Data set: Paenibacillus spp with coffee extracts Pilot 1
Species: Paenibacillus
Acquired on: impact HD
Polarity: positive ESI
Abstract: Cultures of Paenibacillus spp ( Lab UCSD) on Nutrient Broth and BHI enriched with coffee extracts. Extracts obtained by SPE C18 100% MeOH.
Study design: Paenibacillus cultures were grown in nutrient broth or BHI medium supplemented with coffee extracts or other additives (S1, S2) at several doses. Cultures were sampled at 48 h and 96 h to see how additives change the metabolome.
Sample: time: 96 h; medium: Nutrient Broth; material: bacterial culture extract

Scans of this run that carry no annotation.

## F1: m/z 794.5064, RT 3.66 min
70.022 106
86.057 129
115.052 39
120.046 82
129.070 85
136.045 67
155.053 54
183.124 283
189.063 55
197.105 52
211.122 292
215.116 62
217.116 53
229.134 999
230.136 133
243.115 103
244.112 98
245.113 55
263.123 51
322.165 49
324.212 62
326.195 92
340.176 56
342.227 48
356.206 84
360.177 59
368.174 56
385.176 38
413.178 39
439.287 229
440.287 57
453.266 92
538.357 39
552.372 37
566.348 89
701.360 75

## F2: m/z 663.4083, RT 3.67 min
70.022 118
183.124 201
184.128 28
197.105 31
211.123 51
225.102 20
229.134 999
230.137 141
239.120 74
322.163 284
323.166 59
342.227 20
407.258 35
435.252 32
439.284 40

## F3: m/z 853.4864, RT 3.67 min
70.023 65
86.058 28
183.124 999
184.128 119
211.122 420
212.124 54
217.113 105
229.134 94
231.151 102
238.099 32
245.109 30
266.097 384
267.099 44
296.219 41
324.216 236
325.219 52
385.178 704
386.180 146
387.186 25
413.174 827
414.177 194
441.301 391
442.305 99
482.236 113
483.236 27
510.231 407
511.233 99
512.235 27
595.323 457
596.326 170
597.326 37
623.319 462
624.321 167
625.323 34
736.405 107
737.407 57

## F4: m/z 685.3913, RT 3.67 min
70.022 17
72.039 6
86.057 22
110.036 10
120.048 25
127.053 7
129.070 16
136.046 13
155.052 11
169.070 6
183.125 25
189.063 7
211.122 19
217.113 14
226.099 7
229.134 75
230.140 10
244.110 9
245.110 7
263.121 7
322.162 12
326.195 7
342.166 6
348.177 16
429.238 49
430.244 9
457.238 16
461.269 35
462.271 7
475.247 46
476.252 11
572.305 298
573.306 79
574.312 23
683.352 6
685.391 999

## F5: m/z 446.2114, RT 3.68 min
70.021 74
72.040 47
84.041 50
86.057 164
102.019 42
110.036 149
120.048 143
129.071 144
136.044 77
171.048 38
229.134 38
231.101 34
271.113 46
274.087 99
283.091 119
303.129 52
317.126 999
318.131 106
326.134 69
331.129 62
332.150 37
340.134 70
349.133 43
360.174 43
373.671 316
374.172 152
374.672 55
388.162 35
391.681 46
392.184 40
396.188 54
396.675 367
397.176 238
397.680 58
423.129 42
446.210 247

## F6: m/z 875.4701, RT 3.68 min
120.047 25
129.071 18
183.124 75
199.084 17
211.122 67
217.112 31
226.097 20
227.082 14
229.135 115
231.150 17
245.108 21
263.119 15
286.108 18
322.165 14
324.214 38
342.172 21
344.171 30
360.184 17
385.176 25
405.187 32
413.171 14
439.282 22
441.302 81
442.307 20
453.240 17
455.257 19
583.326 13
595.327 16
623.313 14
643.329 19
730.395 17
756.418 17
776.400 83
777.400 34
873.490 41
875.469 999

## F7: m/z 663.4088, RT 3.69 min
70.022 159
86.057 31
120.048 41
129.070 31
136.045 25
183.124 224
184.126 21
197.105 37
211.123 59
225.103 22
229.135 999
230.137 140
239.120 79
322.163 264
323.165 50
342.228 22
407.258 20
435.254 25
439.284 28

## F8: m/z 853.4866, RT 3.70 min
70.022 124
183.124 999
184.127 116
211.122 574
212.126 76
217.113 248
229.134 182
231.151 220
245.110 92
266.097 303
268.149 108
324.216 387
325.219 97
385.177 501
386.182 94
387.230 180
413.174 625
414.178 120
415.226 92
441.300 760
442.305 189
455.263 89
484.290 72
510.231 260
511.234 76
512.283 122
595.323 283
596.327 134
597.373 103
623.318 262
624.318 134
625.371 215
626.372 88
685.428 113
738.456 131
739.463 74

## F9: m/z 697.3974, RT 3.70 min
70.023 161
86.057 204
110.036 46
116.036 98
120.047 105
129.071 63
132.049 89
183.124 999
184.128 95
201.116 260
211.123 681
212.124 91
217.114 57
229.115 175
229.132 187
231.094 41
245.110 52
257.110 524
258.114 122
263.121 41
296.219 47
324.215 108
326.195 226
327.197 64
354.170 140
355.174 40
356.150 174
372.182 160
376.211 65
439.266 92
441.244 127
442.247 39
467.261 136
468.262 50
469.239 265
470.244 93

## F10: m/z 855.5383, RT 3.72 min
70.022 135
86.057 110
155.053 124
183.124 774
184.125 90
211.122 999
212.125 134
217.112 497
229.135 193
231.151 271
245.109 199
268.148 334
274.138 144
302.134 164
324.215 486
325.219 106
342.171 96
385.176 105
387.230 416
413.175 88
415.226 198
423.290 77
441.300 981
442.303 255
455.258 147
483.294 95
484.286 173
512.284 298
597.373 200
625.369 386
626.370 158
685.430 142
710.459 90
738.457 288
739.458 129
855.539 680

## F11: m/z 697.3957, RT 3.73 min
70.022 242
84.041 97
86.057 370
110.035 83
116.037 94
120.048 215
129.070 247
136.044 223
143.088 113
155.053 157
159.064 96
183.125 999
184.126 87
189.064 108
197.105 104
201.116 294
211.122 664
212.125 82
217.112 136
229.132 420
231.149 93
245.111 114
257.110 585
263.120 204
279.154 82
326.193 138
354.170 258
356.149 167
358.198 94
372.181 175
376.214 152
441.246 161
467.257 145
468.264 87
469.239 380
695.365 116

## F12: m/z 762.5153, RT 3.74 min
70.023 72
86.057 77
120.047 74
129.070 47
136.045 39
183.125 307
184.128 45
185.140 41
211.122 377
212.127 45
213.138 110
226.097 34
229.134 999
230.137 123
263.123 30
296.219 34
306.205 30
308.183 41
310.200 49
324.216 157
325.216 45
326.230 50
342.227 50
421.237 58
421.274 88
422.273 26
423.289 91
424.296 25
439.284 282
440.290 82
506.364 49
534.361 103
535.366 34
536.375 59
552.374 37
762.516 112

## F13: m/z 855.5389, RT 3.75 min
70.022 181
86.057 161
120.047 100
155.053 259
183.124 665
211.122 999
212.125 193
217.111 394
229.134 458
231.149 258
245.108 188
268.149 259
274.139 122
284.128 125
302.135 263
324.216 741
387.229 340
399.196 165
415.225 160
421.270 153
423.285 190
441.301 877
442.305 187
455.258 136
483.293 97
484.289 262
512.282 405
554.389 165
597.373 309
598.377 110
625.369 447
626.373 227
710.462 104
724.441 103
738.456 176
855.537 798

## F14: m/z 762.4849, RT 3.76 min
70.022 90
86.057 71
120.047 23
136.045 25
183.124 449
184.127 53
211.122 208
212.122 21
213.138 21
229.135 999
230.138 146
296.180 22
296.217 29
324.178 85
324.213 41
326.195 20
342.225 31
393.239 74
421.237 310
422.241 71
439.285 148
440.288 37
506.329 91
507.332 34
534.324 69
535.327 49

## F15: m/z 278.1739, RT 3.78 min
84.041 57
91.015 421
92.020 37
103.018 65
105.034 478
106.037 47
110.037 44
115.019 127
117.036 588
118.039 63
128.029 35
129.038 209
141.040 82
153.041 44
155.057 357
156.061 58
178.052 277
179.060 366
180.063 46
190.053 66
191.061 999
192.067 256
193.077 155
202.055 38
203.063 299
204.070 343
205.078 556
206.082 101
207.093 44
217.080 139
218.088 686
219.091 109
231.098 37
233.112 748
234.116 137
278.174 308

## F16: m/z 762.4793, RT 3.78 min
70.022 135
86.056 75
115.052 38
120.047 49
129.070 45
136.044 41
155.055 26
156.048 28
169.106 24
171.049 21
183.124 490
184.127 70
189.061 22
211.122 153
212.126 34
229.134 999
230.138 132
231.141 23
239.120 20
296.185 37
308.182 23
324.180 90
324.215 49
325.179 25
342.226 40
393.241 95
394.243 24
421.236 286
422.239 81
439.282 108
440.285 37
506.332 97
534.326 92
552.381 29

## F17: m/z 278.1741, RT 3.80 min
84.041 75
91.016 488
92.019 39
103.018 69
105.034 557
106.038 55
115.020 170
117.036 632
118.040 69
128.030 48
129.038 238
141.039 99
153.041 56
155.057 357
156.061 50
178.052 317
179.059 374
180.063 55
190.053 77
191.061 999
192.067 297
193.076 141
202.055 36
203.063 357
204.070 366
205.078 519
206.082 77
207.093 36
216.070 39
217.080 156
218.087 677
219.091 118
231.097 44
233.112 584
234.116 109
278.174 253

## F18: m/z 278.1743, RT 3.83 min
84.041 74
91.016 490
92.019 47
103.018 67
105.034 560
106.038 47
115.020 166
117.036 638
118.039 56
128.030 51
129.038 252
141.039 96
153.041 55
155.057 368
156.061 50
165.042 38
178.052 340
179.060 381
180.064 53
190.053 83
191.062 999
192.067 301
193.076 169
202.054 39
203.063 385
204.070 368
205.078 523
206.082 87
207.093 33
217.080 150
218.088 667
219.091 124
231.097 46
233.113 573
234.116 84
278.174 234

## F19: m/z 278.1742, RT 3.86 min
84.041 88
91.016 450
92.019 38
103.018 58
105.034 519
106.037 64
115.020 141
117.036 612
118.040 67
128.030 42
129.037 203
141.040 83
153.041 56
155.057 368
156.061 44
165.043 32
178.052 321
179.059 359
180.063 47
190.054 57
191.061 999
192.067 262
193.076 159
202.054 48
203.063 343
204.069 343
205.078 462
206.081 98
216.071 34
217.080 156
218.088 661
219.091 132
231.097 51
233.112 629
234.116 111
278.175 214

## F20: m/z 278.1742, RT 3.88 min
84.041 78
91.016 514
92.019 36
103.019 58
105.034 512
106.038 36
115.020 130
117.036 626
118.039 60
128.030 40
129.037 215
141.040 105
153.041 38
154.048 32
155.057 377
156.061 42
178.052 326
179.060 334
180.064 49
190.054 69
191.061 999
192.067 263
193.076 172
202.055 31
203.062 364
204.070 316
205.078 490
206.082 87
207.093 34
217.079 145
218.087 711
219.092 133
231.097 39
233.113 506
234.116 91
278.174 248

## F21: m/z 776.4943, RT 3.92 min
70.022 151
86.056 130
110.035 33
115.052 38
120.046 68
129.071 138
136.043 97
143.049 40
175.094 35
183.124 604
184.125 56
189.064 40
197.106 54
209.071 41
211.122 167
212.125 40
217.113 37
225.142 35
226.098 59
229.134 999
230.138 93
246.122 37
254.136 36
261.105 45
338.194 75
342.224 89
407.256 74
427.177 35
435.250 294
436.259 78
439.284 173
440.291 41
520.345 53
548.340 43
773.412 33
774.466 34

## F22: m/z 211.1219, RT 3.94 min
69.029 55
70.022 999
71.025 105
72.001 56
86.057 130
93.005 68
97.036 74
98.023 592
110.037 149
114.057 196
120.047 71
133.042 62
134.029 65
137.040 106
138.097 657
152.041 60
153.041 82
154.045 587
155.122 95
165.113 67
167.096 71
170.028 70
183.123 203
211.122 421

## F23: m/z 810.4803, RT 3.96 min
70.022 110
86.057 71
183.124 485
184.127 44
211.122 99
229.135 999
230.138 132
342.226 24
344.185 43
372.183 157
373.184 34
439.285 136
440.287 37
441.242 73
469.240 305
470.242 95
554.331 62
555.333 21
582.328 68
583.328 35

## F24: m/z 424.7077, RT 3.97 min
70.022 187
84.042 170
86.057 341
110.036 370
112.054 76
115.052 111
120.048 350
129.070 396
136.046 112
155.052 74
183.123 144
195.065 79
207.089 68
211.120 76
229.135 80
231.098 82
250.117 145
258.919 82
276.933 85
287.051 82
299.153 75
303.148 65
306.133 104
313.142 84
315.153 68
345.157 99
367.673 88
368.162 999
368.665 537
369.167 115
377.169 169
382.156 119
401.704 101
402.198 103
402.706 68
424.704 229

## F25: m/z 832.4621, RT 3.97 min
70.021 8
86.057 8
129.070 6
136.045 6
183.126 19
211.124 10
226.095 6
229.133 41
244.112 7
372.183 5
439.285 11
441.242 7
452.694 5
461.269 16
469.232 11
576.317 25
604.303 8
622.318 11
719.378 121
720.379 42
721.383 14
832.462 999

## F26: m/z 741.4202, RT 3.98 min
70.021 25
86.057 33
110.037 24
120.047 57
129.071 44
136.046 23
155.052 34
183.124 89
211.121 93
217.105 21
227.099 114
229.133 56
231.150 62
244.149 40
245.112 33
255.095 412
256.098 105
283.092 999
284.095 175
285.097 35
352.154 22
380.151 789
381.155 170
382.158 30
441.298 32
465.250 45
488.287 25
493.239 118
494.243 58
495.249 21
606.326 33
607.328 22

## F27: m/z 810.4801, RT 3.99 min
70.022 109
86.057 81
120.048 22
136.044 21
183.124 491
184.128 50
211.122 112
212.125 22
229.134 999
230.137 109
342.228 24
344.186 29
372.181 146
373.183 28
439.285 122
440.287 40
441.242 66
469.239 237
470.243 62
554.334 64
555.334 21
582.326 65
583.331 26

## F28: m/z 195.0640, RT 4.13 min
83.021 75
98.022 22
109.004 40
110.036 247
123.010 144
138.035 999
139.038 38
154.045 34
195.064 251

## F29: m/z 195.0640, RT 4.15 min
70.022 27
83.020 83
98.023 29
109.004 45
110.036 269
123.010 147
124.079 20
138.035 999
139.038 46
154.044 35
195.063 262

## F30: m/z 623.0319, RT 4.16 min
269.920 40
289.928 71
290.912 41
311.934 37
329.946 40
331.942 135
333.938 37
351.949 84
353.945 53
373.954 41
393.962 220
395.958 40
413.969 135
415.964 142
455.981 201
457.977 57
475.988 213
477.984 362
478.982 38
540.003 999
541.006 85
558.015 312
559.017 36
623.032 836

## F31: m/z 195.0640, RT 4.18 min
69.001 20
70.023 26
83.020 66
98.023 35
109.005 33
110.036 244
123.010 150
132.928 20
138.035 999
139.038 47
154.043 35
195.064 243

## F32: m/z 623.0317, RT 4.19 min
125.958 38
269.920 55
287.933 52
289.928 76
290.913 41
291.924 39
311.933 37
329.947 46
331.942 117
333.937 36
351.949 88
353.945 51
373.955 45
393.962 216
395.958 46
413.969 142
415.965 131
455.982 206
457.977 61
475.989 213
477.984 360
478.982 41
540.004 999
541.006 92
558.014 322
559.015 35
623.032 762

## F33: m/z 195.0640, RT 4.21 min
70.022 25
83.020 84
98.022 25
109.004 44
110.036 254
123.010 174
138.035 999
139.038 47
154.046 34
195.064 280

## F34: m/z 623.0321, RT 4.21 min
269.921 44
287.933 40
289.929 73
290.912 39
291.924 54
311.934 41
329.945 44
331.942 132
333.937 46
351.950 73
353.946 42
373.955 48
393.962 250
395.957 43
413.969 162
415.965 152
455.982 210
457.978 63
475.988 252
477.984 401
478.982 36
540.004 999
541.005 102
558.015 345
623.032 805

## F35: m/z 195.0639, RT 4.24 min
69.002 23
83.020 94
109.004 40
110.036 257
123.010 126
138.035 999
139.039 54
154.045 23
195.064 264

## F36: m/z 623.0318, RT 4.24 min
125.959 42
269.920 57
287.932 44
289.929 76
290.910 43
291.924 41
329.946 43
331.941 125
333.938 44
351.950 97
353.945 46
373.955 38
393.962 246
395.959 42
413.970 156
415.965 136
455.982 191
457.976 52
475.989 241
477.984 409
540.004 999
541.006 100
558.014 349
623.031 871

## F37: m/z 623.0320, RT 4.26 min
125.960 38
245.917 34
269.921 51
274.917 34
287.933 45
289.928 85
290.912 55
291.923 52
309.938 41
311.936 38
329.946 47
331.942 129
333.938 47
349.953 39
351.949 98
353.945 47
373.956 52
391.967 36
393.962 241
395.957 55
411.974 34
413.969 152
415.965 155
455.981 206
457.977 75
475.987 258
477.985 385
478.983 46
540.003 999
541.005 88
558.015 336
623.031 770

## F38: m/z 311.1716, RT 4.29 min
84.041 58
98.939 129
103.018 32
107.013 28
108.993 47
109.066 35
110.038 73
111.009 122
112.956 34
121.069 34
122.041 31
125.028 54
129.068 36
130.037 36
135.012 41
140.051 27
153.026 286
154.029 36
155.051 37
156.051 33
158.074 35
163.083 37
177.065 30
181.095 55
188.045 31
191.082 261
193.061 28
203.045 29
209.095 999
210.098 113
211.099 66
237.091 127
303.108 27
309.319 33

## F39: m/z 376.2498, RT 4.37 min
125.038 38
126.022 35
191.094 15
192.080 8
208.122 69
209.106 250
210.106 30
218.108 101
219.092 36
274.176 18
275.160 147
276.164 31
292.187 362
293.172 190
294.174 40
302.172 377
303.175 75
304.180 10
343.215 12
358.239 34
359.241 10
376.250 999

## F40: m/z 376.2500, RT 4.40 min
125.038 47
126.023 40
191.094 19
208.122 83
209.106 304
210.108 46
218.107 143
219.092 40
260.137 10
274.176 16
275.160 181
276.165 31
292.187 382
293.172 224
294.175 47
302.172 420
303.175 109
304.176 12
343.214 16
358.239 38
359.241 9
376.250 999
